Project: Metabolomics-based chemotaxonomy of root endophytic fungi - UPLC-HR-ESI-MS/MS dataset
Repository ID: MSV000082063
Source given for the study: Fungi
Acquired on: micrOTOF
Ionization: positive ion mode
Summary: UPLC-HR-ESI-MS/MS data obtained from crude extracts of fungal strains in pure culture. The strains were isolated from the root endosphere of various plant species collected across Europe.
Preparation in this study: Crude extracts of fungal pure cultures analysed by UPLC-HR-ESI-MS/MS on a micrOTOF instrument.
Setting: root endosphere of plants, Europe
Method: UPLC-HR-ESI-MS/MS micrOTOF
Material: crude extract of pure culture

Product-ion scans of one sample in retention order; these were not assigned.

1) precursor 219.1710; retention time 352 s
95.075 | 425
95.081 | 1000
95.088 | 888
95.094 | 396
105.059 | 418
105.066 | 866
105.072 | 821
105.079 | 358
107.080 | 351
117.075 | 321
118.938 | 366
118.945 | 291
119.077 | 440
119.084 | 649
119.091 | 567
120.035 | 313
120.042 | 299
131.077 | 470
131.084 | 366
133.091 | 336
133.099 | 425
133.106 | 358
133.113 | 306
145.065 | 440
145.072 | 321
145.103 | 381
158.096 | 321
158.104 | 403

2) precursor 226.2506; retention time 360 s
99.029 | 138
105.053 | 164
113.943 | 127
121.991 | 142
125.026 | 131
127.969 | 135
129.063 | 120
164.981 | 193
169.035 | 200
189.057 | 131
191.001 | 1000
191.994 | 164
192.998 | 182
207.035 | 513
208.032 | 222
209.004 | 604
210.006 | 556
211.001 | 149

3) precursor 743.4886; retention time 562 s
109.094 | 372
127.123 | 628
133.091 | 662
134.090 | 236
151.108 | 385
169.118 | 1000
170.119 | 351
183.174 | 196
185.114 | 250
187.141 | 419
189.075 | 196
227.196 | 852
295.117 | 412
416.995 | 189
448.297 | 209
593.219 | 189
673.411 | 351
741.551 | 270

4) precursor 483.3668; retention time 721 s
95.069 | 126
95.075 | 268
95.081 | 348
95.088 | 268
95.094 | 131
97.086 | 242
97.092 | 679
97.098 | 913
97.105 | 652
97.111 | 277
97.117 | 140
97.123 | 99
107.087 | 240
125.090 | 1000
126.094 | 195
143.113 | 153
153.097 | 261
171.106 | 437
172.113 | 147
201.183 | 913
202.184 | 137
483.368 | 117
